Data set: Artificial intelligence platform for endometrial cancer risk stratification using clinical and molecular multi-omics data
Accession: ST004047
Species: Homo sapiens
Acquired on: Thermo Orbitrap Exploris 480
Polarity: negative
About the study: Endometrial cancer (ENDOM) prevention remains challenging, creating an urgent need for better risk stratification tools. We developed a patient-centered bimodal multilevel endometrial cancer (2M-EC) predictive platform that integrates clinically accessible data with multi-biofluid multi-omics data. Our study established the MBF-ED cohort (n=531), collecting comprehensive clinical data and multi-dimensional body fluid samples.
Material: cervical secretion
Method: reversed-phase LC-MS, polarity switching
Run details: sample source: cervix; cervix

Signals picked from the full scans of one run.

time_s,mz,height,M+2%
490,291.162,4.2e5,-
490,387.215,3.6e5,-
491,382.221,1.1e6,-
491,365.231,8.2e5,-
491,320.190,4.2e5,-
491,355.202,3.3e5,-
492,289.181,1.2e6,-
492,328.162,5.7e5,-
492,345.243,6.3e5,-
492,267.158,4.4e5,-
492,358.297,3.7e5,-
493,581.321,3.1e6,-
493,564.330,2.0e6,-
493,321.244,1.9e6,-
493,561.256,1.3e6,-
493,660.349,9.3e5,-
493,554.301,9.2e5,-
493,606.342,8.1e5,-
493,453.322,6.3e5,-
493,532.304,5.1e5,-
493,460.245,3.8e5,-
494,96.960,1.6e6,-
494,74.025,1.4e6,-
494,530.895,1.1e6,-
494,356.281,9.1e5,-
494,540.330,7.0e5,-
494,1019.610,4.7e5,-
494,247.170,4.0e5,-
494,532.892,3.9e5,-
495,121.029,3.6e6,-
495,585.255,1.4e6,-
495,189.128,1.3e6,-
495,582.281,1.2e6,-
495,466.293,1.1e6,-
495,613.250,1.0e6,-
495,304.236,6.0e5,-
495,481.353,5.6e5,-
495,568.265,4.5e5,-
495,558.237,3.6e5,-
495,238.870,3.4e5,-
495,714.507,3.3e5,-
496,610.276,1.2e6,-
496,379.050,5.6e5,-
496,208.849,5.6e5,-
496,468.970,4.6e5,-
496,341.209,4.5e5,-
496,341.179,4.2e5,-
496,596.260,3.5e5,-
496,449.254,1.7e6,-
496,117.929,1.1e6,-
496,362.237,4.5e5,-
496,200.174,4.5e5,-
497,243.196,9.1e5,-
497,307.122,7.8e5,-
497,465.370,7.2e5,-
497,528.365,5.6e5,-
497,94.981,5.2e5,-
497,118.927,3.9e5,-
497,239.868,3.9e5,-
498,269.212,2.5e6,-
498,525.391,1.9e6,-
498,313.142,1.2e6,-
498,555.339,9.5e5,-
498,177.860,8.5e5,-
498,234.103,8.2e5,-
498,214.852,5.8e5,-
498,191.057,5.3e5,-
498,235.170,5.0e5,-
498,201.906,4.4e5,-
498,315.139,4.1e5,-
498,321.243,2.2e6,-
498,561.255,2.0e6,-
498,558.281,1.7e6,-
498,249.149,1.3e6,-
498,589.251,9.6e5,-
498,586.276,6.7e5,-
498,295.137,5.7e5,-
498,544.265,4.8e5,-
498,283.228,4.7e5,-
498,534.235,4.2e5,-
498,508.341,3.6e5,-
498,301.217,3.6e5,-
498,646.233,3.5e5,-
499,526.294,2.9e6,-
499,263.165,5.7e5,-
500,283.137,2.1e6,-
500,554.288,1.7e6,-
500,271.228,1.4e6,-
500,500.468,3.6e6,-
500,223.170,3.4e6,-
500,313.238,2.1e6,-
500,464.279,8.5e5,-
500,492.309,5.9e5,-
500,486.452,5.1e5,-
500,566.346,5.0e5,-
500,211.850,4.2e5,-
501,255.197,4.1e5,-
502,345.243,3.5e5,-
503,604.362,1.6e6,-
503,530.325,1.1e6,-
503,305.248,5.9e5,-
503,211.170,5.4e5,-
504,380.257,8.3e5,-
504,363.253,3.9e5,-
504,319.264,3.4e5,-
504,792.556,1.0e6,-
505,866.590,2.9e6,-
505,557.321,2.0e6,-
505,540.330,1.4e6,-
505,321.243,1.2e6,-
505,320.132,5.0e5,-
505,636.349,4.7e5,-
505,530.301,4.0e5,-
506,269.212,2.4e6,-
506,412.282,1.5e6,-
506,464.278,1.3e6,-
506,398.266,5.3e5,-
506,237.186,3.8e5,-
506,323.259,7.0e5,-
506,176.859,6.7e5,-
506,219.175,4.7e5,-
507,271.228,1.4e6,-
507,96.960,1.3e6,-
507,178.859,7.9e5,-
507,210.849,7.9e5,-
507,450.262,3.9e5,-
507,337.143,3.6e5,-
508,361.187,3.2e6,7
508,530.288,2.4e6,-
508,766.539,2.0e6,-
508,347.171,1.7e6,-
508,174.861,8.6e5,-
508,527.297,8.2e5,-
508,285.134,6.9e5,-
508,876.611,6.6e5,-
508,217.072,6.3e5,-
508,869.563,5.6e5,-
508,345.243,5.2e5,-
508,793.560,5.0e5,-
508,289.217,4.2e5,-
508,587.271,3.5e5,-
508,300.200,3.4e5,-
508,115.051,3.3e5,-
508,867.594,1.6e6,-
508,843.549,8.5e5,-
508,347.259,5.3e5,-
508,459.327,4.5e5,-
508,403.264,3.3e5,-
509,461.327,4.7e5,-
509,214.846,4.2e5,-
509,117.056,4.0e5,-
509,247.170,4.0e5,-
509,351.254,3.8e5,-
509,84.028,3.5e5,-
510,489.359,1.3e6,-
510,339.254,6.6e5,-
510,365.233,6.1e5,-
510,431.316,5.4e5,-
510,220.147,5.2e5,-
510,186.114,4.9e5,-
510,179.860,4.3e5,-
510,299.250,3.8e5,-
510,279.614,3.8e5,-
510,818.542,3.7e5,-
510,118.993,3.5e5,-
510,356.244,3.4e5,-
510,337.133,3.1e6,-
510,452.278,2.8e6,-
510,284.148,1.9e6,-
510,309.153,1.7e6,-
510,267.158,1.6e6,-
510,608.356,1.0e6,-
510,421.330,9.7e5,-
510,982.746,7.3e5,-
510,956.731,6.9e5,-
510,259.010,5.0e5,-
510,654.307,4.8e5,-
510,864.575,4.3e5,-
510,176.888,4.0e5,-
510,295.158,3.5e5,-
510,280.622,3.3e5,-
511,191.020,1.9e6,-
511,1049.678,1.8e6,-
511,636.349,1.7e6,-
511,460.283,1.7e6,-
511,103.040,1.1e6,-
511,409.236,5.6e5,-
511,612.260,5.3e5,-
511,224.069,5.1e5,-
511,518.966,4.9e5,-
511,435.311,4.0e5,-
511,792.484,3.6e5,-
511,102.938,3.3e5,-
512,530.302,2.3e6,37
512,790.561,1.6e6,-
512,74.025,1.3e6,-
512,243.196,1.2e6,-
512,269.249,8.5e5,-
512,392.263,6.9e5,-
512,495.272,6.6e5,-
